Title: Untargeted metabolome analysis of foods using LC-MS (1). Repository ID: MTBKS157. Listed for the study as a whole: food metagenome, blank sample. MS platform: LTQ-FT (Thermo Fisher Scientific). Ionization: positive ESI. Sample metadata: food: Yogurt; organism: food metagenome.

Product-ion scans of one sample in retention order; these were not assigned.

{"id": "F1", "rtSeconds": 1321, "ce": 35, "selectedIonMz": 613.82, "peak_list": [[505.288, 100], [596.208, 92], [451.538, 30], [297.089, 16], [434.083, 15], [603.844, 11], [433.079, 8]]}

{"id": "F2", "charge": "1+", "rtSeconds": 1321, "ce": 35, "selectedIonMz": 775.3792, "peak_list": [[542.260, 100], [541.515, 93], [559.281, 70], [560.436, 48], [524.321, 21], [523.366, 20], [643.911, 15], [491.265, 14], [555.261, 10], [532.224, 8], [514.294, 8], [562.270, 8], [490.396, 7], [727.333, 7], [468.514, 5], [438.834, 4], [561.323, 4], [457.145, 3]]}

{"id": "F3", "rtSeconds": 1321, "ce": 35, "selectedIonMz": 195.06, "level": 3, "peak_list": [[167.135, 100], [125.059, 14], [97.960, 9]]}

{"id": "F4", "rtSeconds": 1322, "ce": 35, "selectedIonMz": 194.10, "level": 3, "peak_list": [[166.079, 100], [96.937, 7], [124.923, 5], [176.105, 5], [149.021, 2], [70.090, 2]]}

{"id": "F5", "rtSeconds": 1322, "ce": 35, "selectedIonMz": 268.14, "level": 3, "peak_list": [[212.149, 100], [252.182, 6], [184.147, 4]]}

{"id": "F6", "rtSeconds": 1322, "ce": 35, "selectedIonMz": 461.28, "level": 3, "peak_list": [[273.247, 100], [172.962, 83], [443.362, 82], [173.806, 65], [272.202, 51], [271.164, 47], [425.508, 39], [360.057, 35], [340.912, 29], [332.270, 23], [216.280, 19], [223.582, 17], [296.143, 15], [449.377, 14], [287.983, 13], [342.166, 12], [298.004, 10], [172.002, 10], [329.174, 9], [297.199, 9], [236.206, 9], [369.240, 8]]}

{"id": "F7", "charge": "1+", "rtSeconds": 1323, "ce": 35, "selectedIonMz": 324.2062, "peak_list": [[268.155, 100]]}

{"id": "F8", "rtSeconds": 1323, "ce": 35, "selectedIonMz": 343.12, "peak_list": [[331.687, 100], [327.398, 28], [325.097, 23], [326.737, 12], [324.378, 10], [316.197, 9], [157.088, 4], [162.986, 4], [255.165, 3], [337.409, 3], [180.999, 2]]}

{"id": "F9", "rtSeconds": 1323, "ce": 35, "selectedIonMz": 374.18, "peak_list": [[245.097, 100], [217.053, 53], [357.137, 36], [358.130, 26], [367.959, 21], [262.122, 19], [356.132, 13], [299.063, 12], [340.309, 11], [332.701, 10], [324.677, 9], [184.986, 6]]}

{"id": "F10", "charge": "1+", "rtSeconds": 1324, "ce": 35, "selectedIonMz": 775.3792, "peak_list": [[559.322, 100], [542.317, 46], [541.383, 41], [615.774, 35], [560.369, 21], [368.199, 14], [514.376, 13], [763.778, 10], [758.601, 9], [740.062, 8], [524.252, 6], [513.500, 6], [561.339, 6], [562.444, 6], [497.115, 5], [523.335, 3]]}

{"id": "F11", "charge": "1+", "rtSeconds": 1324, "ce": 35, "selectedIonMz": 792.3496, "peak_list": [[465.326, 100], [774.526, 67], [593.094, 32], [627.540, 20], [609.388, 12], [574.392, 9], [710.827, 7], [739.475, 6], [593.869, 5], [756.684, 5], [757.574, 4], [773.634, 4], [267.183, 3], [591.779, 3], [403.338, 3], [248.790, 3], [383.249, 2]]}

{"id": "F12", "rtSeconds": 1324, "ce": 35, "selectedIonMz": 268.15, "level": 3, "peak_list": [[212.041, 100], [252.153, 6]]}

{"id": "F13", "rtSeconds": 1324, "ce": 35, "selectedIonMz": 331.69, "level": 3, "peak_list": [[318.044, 100], [322.897, 41], [128.902, 19], [309.173, 14], [306.292, 14], [268.348, 9]]}

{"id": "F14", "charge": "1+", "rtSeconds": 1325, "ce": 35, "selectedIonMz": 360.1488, "peak_list": [[342.749, 100], [167.151, 24], [306.305, 19], [343.372, 19], [289.027, 10], [248.094, 9]]}

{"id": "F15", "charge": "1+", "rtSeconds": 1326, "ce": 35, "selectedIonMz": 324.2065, "peak_list": [[268.231, 100], [212.100, 4]]}

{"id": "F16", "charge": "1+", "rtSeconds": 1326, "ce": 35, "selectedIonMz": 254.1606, "peak_list": [[195.090, 100], [196.067, 59], [238.234, 41], [194.106, 35], [237.106, 24], [213.153, 4], [212.144, 3], [221.144, 3], [220.122, 2], [167.061, 2]]}

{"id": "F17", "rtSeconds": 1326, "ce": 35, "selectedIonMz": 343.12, "peak_list": [[331.690, 100], [324.809, 23], [327.300, 22], [332.393, 7], [162.961, 5], [157.155, 5], [334.271, 5], [253.160, 3], [104.038, 2], [289.182, 2], [299.137, 2]]}

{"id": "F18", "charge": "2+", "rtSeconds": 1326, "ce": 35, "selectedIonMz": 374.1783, "peak_list": [[503.313, 100], [245.063, 53], [365.357, 41], [356.477, 20], [390.338, 19], [217.095, 17], [357.956, 10], [262.145, 8], [504.375, 7], [486.209, 4], [199.027, 3], [642.522, 3], [324.915, 3], [344.387, 3], [351.925, 3], [366.360, 3], [340.078, 2], [367.741, 2], [245.978, 2]]}

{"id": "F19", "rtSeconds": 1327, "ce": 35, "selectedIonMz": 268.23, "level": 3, "peak_list": [[212.124, 100], [252.150, 5]]}

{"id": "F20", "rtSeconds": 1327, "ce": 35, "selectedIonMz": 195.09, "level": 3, "peak_list": [[167.142, 100], [124.892, 9], [97.915, 7], [126.015, 4], [166.117, 3], [178.067, 3], [177.183, 2]]}

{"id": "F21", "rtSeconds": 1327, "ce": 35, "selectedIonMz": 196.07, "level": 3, "peak_list": [[167.996, 100], [167.108, 11], [98.836, 8], [126.048, 7], [97.762, 6], [177.946, 5], [97.069, 4], [125.016, 2]]}

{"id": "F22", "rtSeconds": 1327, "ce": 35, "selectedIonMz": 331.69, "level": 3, "peak_list": [[322.700, 100], [120.096, 58]]}

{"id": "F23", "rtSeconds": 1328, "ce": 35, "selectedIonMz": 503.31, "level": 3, "peak_list": [[262.202, 100], [468.278, 80], [357.302, 44], [242.282, 28], [340.325, 26], [451.274, 19], [485.759, 19], [373.514, 18], [225.955, 15], [244.320, 14], [375.267, 14], [390.462, 10], [245.183, 8], [339.426, 8], [450.260, 7], [180.197, 7], [225.071, 6], [216.173, 5], [199.420, 5], [372.360, 5], [208.030, 4], [184.144, 4]]}

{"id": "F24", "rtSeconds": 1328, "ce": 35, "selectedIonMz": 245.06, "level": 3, "peak_list": [[217.010, 100], [227.139, 28], [184.920, 28], [199.183, 11], [130.216, 5], [228.097, 4], [209.970, 4]]}

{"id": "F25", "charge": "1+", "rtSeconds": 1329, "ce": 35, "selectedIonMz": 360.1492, "peak_list": [[342.897, 100], [324.793, 24], [213.041, 11], [350.874, 8], [328.948, 6], [318.974, 5], [163.011, 4], [279.194, 3], [305.860, 3], [270.961, 2]]}

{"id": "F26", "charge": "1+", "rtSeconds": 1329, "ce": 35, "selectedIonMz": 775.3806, "peak_list": [[559.289, 100], [541.437, 65], [561.394, 23], [345.058, 14], [513.415, 9], [757.530, 8], [523.313, 8], [531.253, 8], [739.244, 7], [428.157, 6], [725.930, 5], [542.097, 5], [470.083, 4], [429.885, 4], [439.811, 3], [490.352, 3], [394.115, 3], [440.651, 2]]}

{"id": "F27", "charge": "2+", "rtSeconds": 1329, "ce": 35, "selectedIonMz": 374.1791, "peak_list": [[503.392, 100], [245.029, 53], [365.316, 49], [390.248, 25], [217.070, 16], [356.574, 14], [358.156, 12], [504.442, 11], [262.110, 7], [335.440, 4], [429.275, 4], [340.036, 3], [325.001, 3], [601.321, 3], [485.920, 3], [354.353, 2]]}

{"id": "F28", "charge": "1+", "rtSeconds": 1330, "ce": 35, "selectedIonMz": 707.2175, "peak_list": [[365.210, 100], [658.495, 15], [535.741, 11], [533.537, 5], [670.353, 5], [688.784, 3], [305.171, 2]]}

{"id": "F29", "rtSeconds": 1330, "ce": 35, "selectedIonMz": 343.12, "peak_list": [[331.667, 100], [325.246, 13], [322.781, 7], [337.201, 6], [335.164, 4], [327.035, 4], [163.086, 3], [185.030, 3]]}

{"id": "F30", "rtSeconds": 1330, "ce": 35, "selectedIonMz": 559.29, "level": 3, "peak_list": [[541.336, 100], [523.211, 22], [430.032, 4], [345.247, 4], [531.452, 4], [286.077, 3], [524.382, 3], [375.317, 3], [231.218, 2], [505.269, 2], [470.261, 2]]}
